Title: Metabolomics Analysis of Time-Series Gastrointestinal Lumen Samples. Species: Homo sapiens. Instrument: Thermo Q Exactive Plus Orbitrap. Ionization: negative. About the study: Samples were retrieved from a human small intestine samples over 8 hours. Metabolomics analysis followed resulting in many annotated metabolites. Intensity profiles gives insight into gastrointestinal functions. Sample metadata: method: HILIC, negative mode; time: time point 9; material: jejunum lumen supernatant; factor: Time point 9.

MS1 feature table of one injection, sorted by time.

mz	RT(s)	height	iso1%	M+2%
448.160	407	1.1e5	24	-
61.987	407	2.4e5	-	-
173.003	407	8.9e4	-	-
213.879	408	1.6e5	-	-
317.829	408	9.3e4	-	-
578.318	408	8.5e4	37	-
169.833	408	1.6e5	-	-
167.835	408	1.4e5	-	-
315.832	408	1.2e5	-	-
263.889	408	1.0e5	-	-
201.801	409	4.9e5	-	-
221.902	409	4.7e5	-	-
205.838	409	4.0e5	-	-
207.836	409	3.4e5	-	-
193.814	409	3.1e5	-	-
273.037	409	2.3e5	-	-
172.841	409	2.0e5	13	79
177.912	409	1.9e5	-	-
485.165	409	1.8e5	-	-
256.821	409	1.8e5	-	-
261.891	409	1.7e5	-	-
265.132	409	1.5e5	14	-
223.899	409	1.4e5	-	-
152.882	409	1.2e5	-	-
150.885	409	1.2e5	-	-
179.839	409	1.2e5	-	-
181.836	409	1.1e5	-	-
297.868	409	1.0e5	-	-
209.833	409	1.0e5	-	-
299.865	409	9.8e4	-	-
408.997	409	8.8e4	-	-
125.871	409	8.4e4	-	-
229.071	409	7.7e4	-	-
191.055	409	4.3e5	7	-
337.092	409	3.7e5	17	-
158.845	409	2.7e5	-	-
161.841	409	2.6e5	-	-
219.844	409	2.0e5	-	-
258.818	409	1.8e5	12	32
253.826	409	1.8e5	-	-
353.087	409	1.6e5	18	-
221.841	409	1.3e5	-	-
515.118	409	1.3e5	37	-
402.120	409	1.3e5	19	32
403.079	409	1.1e5	-	-
545.251	409	1.0e5	-	-
173.044	409	9.9e4	-	-
261.812	409	9.1e4	-	-
170.832	409	9.1e4	-	-
116.002	409	8.3e4	-	-
134.864	410	5.2e5	-	-
162.841	410	5.0e5	7	101
155.864	410	4.0e5	-	-
100.932	410	3.6e5	-	-
509.274	410	2.7e5	27	-
166.834	410	2.5e5	-	-
511.290	410	2.1e5	30	-
136.862	410	2.0e5	-	-
159.844	410	1.8e5	-	-
286.911	410	1.6e5	-	-
163.838	410	1.4e5	-	-
366.082	410	1.3e5	-	-
96.968	410	1.2e5	-	-
96.921	410	1.2e5	-	-
168.831	410	1.1e5	-	-
368.096	410	1.0e5	-	-
135.893	410	1.0e5	-	-
288.907	410	9.7e4	-	-
212.926	410	8.6e4	-	-
187.037	410	8.1e4	-	-
154.867	410	7.6e4	-	-
165.039	410	7.5e4	-	-
210.930	410	5.0e5	-	-
70.944	410	3.7e5	-	-
72.942	410	2.8e5	-	-
80.973	410	1.7e5	-	-
172.956	410	1.5e5	-	-
236.928	410	1.3e5	-	-
209.933	410	1.1e5	-	-
194.905	410	1.1e5	-	-
312.907	410	8.4e4	24	62
82.970	411	1.3e5	-	-
330.918	411	9.8e4	23	46
334.176	411	9.2e4	21	-
132.922	411	1.0e5	-	-
80.973	412	5.0e5	-	-
293.150	412	4.2e5	17	-
329.126	412	9.8e4	16	32
254.066	413	1.5e5	14	-
75.007	413	9.8e4	-	-
132.922	413	9.5e4	-	-
70.945	414	2.8e5	-	-
198.953	414	8.9e4	-	-
236.928	415	1.1e5	-	-
84.950	415	8.7e4	-	-
194.905	415	8.6e4	-	-
209.933	415	7.6e4	-	-
132.866	415	5.9e5	-	-
298.140	415	4.9e5	13	-
164.838	415	4.5e5	-	-
155.864	415	4.4e5	-	-
162.841	415	3.9e5	18	-
210.930	415	3.8e5	-	-
100.932	415	3.6e5	-	-
82.953	415	2.4e5	-	-
166.834	415	2.2e5	-	-
159.844	415	1.5e5	-	-
495.222	415	1.3e5	-	-
286.911	415	1.1e5	-	-
168.831	415	1.0e5	-	-
507.160	415	9.1e4	23	-
288.908	415	7.9e4	-	-
435.237	415	7.7e4	-	-
134.864	415	4.4e5	-	-
219.844	415	2.4e5	-	-
256.821	415	2.3e5	-	-
258.818	415	2.3e5	-	-
161.841	415	2.2e5	-	-
391.197	415	2.1e5	29	-
253.826	415	1.9e5	-	-
364.187	415	1.9e5	24	-
136.862	415	1.8e5	-	-
337.092	415	1.8e5	17	-
221.841	415	1.7e5	-	-
261.812	415	1.6e5	-	-
96.921	415	1.3e5	-	-
167.835	415	1.3e5	-	-
213.879	415	1.1e5	-	-
87.007	415	1.1e5	-	-
330.202	415	1.1e5	17	-
525.269	415	1.1e5	33	-
448.306	415	1.1e5	26	-
185.030	415	1.0e5	-	-
171.830	415	8.4e4	-	-
119.906	415	8.3e4	-	-
315.832	415	8.2e4	-	-
448.160	416	4.1e5	24	-
116.927	416	2.3e5	-	-
169.833	416	1.6e5	-	-
504.222	416	9.7e4	23	40
152.882	416	9.3e4	-	-
117.999	416	8.6e4	-	-
366.082	416	8.4e4	-	-
403.079	416	8.3e4	-	-
260.815	416	7.4e4	-	-
205.838	416	5.5e5	-	-
207.836	416	5.2e5	-	-
191.055	416	4.2e5	-	-
209.833	416	1.9e5	-	-
369.177	416	1.7e5	14	-
181.836	416	1.4e5	-	-
388.079	416	1.3e5	23	-
135.893	416	1.0e5	-	-
116.002	416	1.0e5	-	-
127.869	416	7.7e4	-	-
100.932	417	2.4e5	-	-
172.841	417	1.9e5	-	-
179.839	417	1.6e5	-	-
125.872	417	1.2e5	-	-
221.902	417	4.6e5	-	-
193.814	417	3.7e5	-	-
136.890	417	2.8e5	-	-
174.838	417	2.0e5	-	-
177.912	417	1.7e5	-	-
405.153	417	1.2e5	21	43
353.087	417	2.8e5	19	-
368.107	417	1.8e5	-	-
223.899	417	1.6e5	-	-
271.081	417	1.3e5	-	-
386.123	417	9.8e4	12	39
150.885	417	9.8e4	-	-
165.039	417	7.6e4	-	-
371.074	417	1.5e5	17	38
515.118	417	9.6e4	-	-
96.959	417	8.3e4	-	-
82.953	417	2.2e5	-	-
75.007	417	1.8e5	-	-
61.987	417	1.3e5	-	-
215.867	417	7.9e4	-	-
299.865	418	1.2e5	-	-
139.025	418	7.7e4	-	-
182.031	418	5.1e5	6	-
342.166	418	2.6e5	14	-
261.892	418	2.1e5	-	-
261.040	418	1.7e5	-	-
263.889	418	1.4e5	-	-
297.868	418	1.3e5	-	-
505.266	418	1.0e5	21	-
439.160	418	1.0e5	-	-
239.058	418	7.8e4	-	-
210.125	419	1.5e5	-	-
415.255	419	1.3e5	19	-
255.109	419	9.1e4	-	-
92.926	419	5.3e5	-	-
334.117	419	5.2e5	15	26
124.990	419	4.5e5	-	-
298.140	419	3.2e5	13	-
191.018	419	2.0e5	7	-
286.114	419	1.1e5	-	-
451.232	419	9.0e4	28	27
269.091	419	8.1e4	-	-
100.932	420	4.1e5	-	-
245.113	420	1.5e5	-	-
115.919	420	1.9e5	-	-
129.018	420	1.0e5	-	-
173.044	420	8.7e4	-	-
133.013	420	8.5e4	-	-
173.003	420	8.2e4	-	-
187.940	421	4.7e5	-	-
116.927	421	2.9e5	-	-
344.218	421	2.4e5	19	-
357.213	421	2.3e5	19	-
368.176	421	2.0e5	-	-
393.190	421	1.6e5	-	-
232.930	421	1.5e5	17	-
108.900	421	1.5e5	-	-
170.832	421	1.3e5	-	-
144.922	421	1.1e5	-	-
168.835	421	8.8e4	-	-
172.829	421	8.2e4	-	-
171.114	421	8.0e4	-	-
269.054	421	3.7e5	9	35
110.897	421	2.2e5	-	-
208.933	421	1.1e5	-	-
123.900	421	9.5e4	-	-
102.955	421	8.5e4	-	-
159.028	421	7.5e4	-	-
89.023	422	5.5e5	-	-
112.984	422	3.1e5	-	-
172.957	422	9.8e4	-	-
118.929	422	2.5e5	-	-
233.077	422	1.3e5	-	-
120.926	422	8.0e4	-	-
143.045	422	7.6e4	-	-
248.032	422	7.5e4	12	9
75.007	422	1.6e5	-	-
87.007	423	9.9e4	-	-
286.853	423	9.8e4	-	-
116.024	423	8.8e4	-	-
130.956	424	3.8e5	3	-
212.920	424	1.6e5	-	-
548.765	424	1.8e5	8	-
130.956	424	3.9e5	3	-
464.803	425	2.1e5	9	38
75.007	425	1.8e5	3	-
380.842	425	3.8e5	7	27
632.726	425	9.0e4	10	55
550.763	425	7.7e4	12	-
296.881	425	5.4e5	5	22
116.024	427	9.5e4	-	-
214.047	427	3.0e5	7	7
87.007	427	1.2e5	-	-
75.007	427	1.9e5	-	-
247.111	427	1.6e5	13	5
224.110	427	7.9e4	-	-
198.073	427	7.6e4	-	-
141.018	427	4.8e5	-	-
601.355	428	1.5e5	33	-
165.021	428	1.2e5	-	-
97.028	428	1.0e5	-	-
140.149	428	4.8e5	7	-
197.065	428	2.7e5	6	-
243.061	428	2.5e5	10	-
118.929	428	2.2e5	-	-
100.932	428	2.9e5	-	-
219.050	428	1.7e5	7	-
283.066	428	1.7e5	10	-
97.028	428	1.5e5	-	-
99.007	428	1.3e5	-	-
112.984	429	4.3e5	-	-
116.927	429	1.4e5	-	-
87.007	429	1.3e5	-	-
300.192	429	1.2e5	17	-
115.919	429	1.7e5	-	-
182.031	429	1.2e5	-	-
108.900	429	1.0e5	-	-
110.897	430	7.9e4	-	-
187.037	430	3.9e5	6	33
367.102	430	2.6e5	17	-
102.955	431	1.4e5	-	-
100.932	432	3.8e5	-	-
227.139	432	1.4e5	13	-
115.919	432	2.5e5	-	-
112.984	433	5.0e5	-	-
132.866	433	4.7e5	-	-
116.927	433	4.4e5	-	-
185.044	433	8.9e4	10	-
293.150	433	7.4e4	20	-
92.926	433	1.2e5	-	-
87.007	434	1.2e5	-	-
136.862	434	1.5e5	-	-
112.984	434	5.7e5	-	-
164.835	434	2.6e5	-	-
168.835	434	1.5e5	-	-
286.176	434	1.1e5	18	-
213.879	434	1.0e5	-	-
123.900	434	9.6e4	-	-
170.832	435	2.2e5	-	-
172.829	435	1.2e5	12	42
94.923	435	8.4e4	-	-
100.932	435	4.3e5	-	-
134.864	435	4.0e5	-	-
110.023	435	2.4e5	6	-
132.866	435	5.0e5	-	-
87.007	435	1.2e5	-	-
112.984	436	6.1e5	-	-
82.953	436	2.1e5	-	-
116.927	436	5.0e5	-	-
84.950	436	7.7e4	-	-
327.651	437	9.2e4	38	-
96.959	437	8.2e4	-	-
377.182	437	8.0e4	25	-
254.066	438	1.6e5	15	-
191.018	438	1.1e5	-	-
191.055	438	4.4e5	9	-
232.931	438	1.7e5	21	-
87.007	438	1.4e5	-	-
133.013	438	1.1e5	-	-
187.941	438	5.2e5	2	-
130.086	438	2.5e5	8	-
256.058	438	2.0e5	8	33
221.902	438	8.1e4	-	-
229.936	439	8.9e4	-	-
224.055	439	8.6e4	-	-
94.979	439	8.1e4	-	-
100.932	439	4.3e5	-	-
289.069	439	3.7e5	11	29
61.987	439	2.9e5	-	-
140.149	439	1.4e5	-	-
299.097	439	1.0e5	11	-
165.039	439	8.9e4	-	-
335.053	439	1.2e5	18	35
129.018	439	8.4e4	-	-
75.007	439	2.4e5	-	-
100.932	440	4.2e5	-	-
115.919	440	2.7e5	-	-
102.955	440	1.8e5	-	-
100.932	441	4.4e5	-	-
257.042	441	1.2e5	10	35
331.079	441	1.0e5	10	29
144.922	442	1.4e5	-	-
116.927	442	5.5e5	-	-
100.932	442	4.2e5	-	-
102.955	442	2.0e5	-	-
511.108	442	8.8e4	29	-
132.866	443	3.8e5	-	-
328.150	443	1.4e5	18	-
115.919	443	2.6e5	-	-
271.082	443	1.9e5	-	-
394.197	443	1.1e5	19	-
285.093	443	9.5e4	11	-
222.097	443	5.3e5	9	-
268.103	443	1.0e5	10	-
235.108	444	1.6e5	12	-
189.039	444	3.6e5	7	-
279.134	444	3.4e5	14	-
401.239	444	1.4e5	20	-
100.932	445	4.3e5	-	-
132.866	445	3.9e5	-	-
102.955	445	2.2e5	-	-
229.071	445	1.7e5	10	-
131.033	446	1.3e5	-	-
89.023	446	5.7e5	-	-
116.024	446	9.8e4	-	-
98.970	446	1.1e5	-	-
115.919	446	2.9e5	-	-
433.043	446	1.2e5	21	-
301.069	446	9.1e4	-	-
133.049	447	8.8e4	-	-
102.955	447	2.5e5	-	-
116.927	447	5.2e5	-	-
132.866	447	4.5e5	-	-
100.932	447	4.2e5	-	-
210.930	447	3.5e5	-	-
115.919	447	3.0e5	-	-
216.017	447	1.9e5	17	-
131.033	447	1.7e5	7	-
286.911	447	1.3e5	-	-
116.024	447	1.1e5	8	8
190.927	447	9.2e4	-	-
194.905	447	8.9e4	-	-
104.952	447	8.7e4	-	-
209.933	447	8.3e4	-	-
94.979	447	8.0e4	-	-
92.926	447	8.3e4	-	-
89.023	449	5.8e5	-	-
294.094	449	9.9e4	26	-
102.955	449	2.2e5	-	-
131.033	449	1.6e5	-	-
115.919	449	3.1e5	-	-
116.927	450	4.7e5	-	-
215.139	450	4.6e5	10	-
132.866	450	3.8e5	-	-
133.049	450	1.3e5	-	-
102.955	451	2.3e5	-	-
133.049	451	1.3e5	-	-
100.932	451	4.1e5	-	-
131.033	452	1.4e5	-	-
115.919	452	2.5e5	-	-
75.007	453	2.3e5	-	-
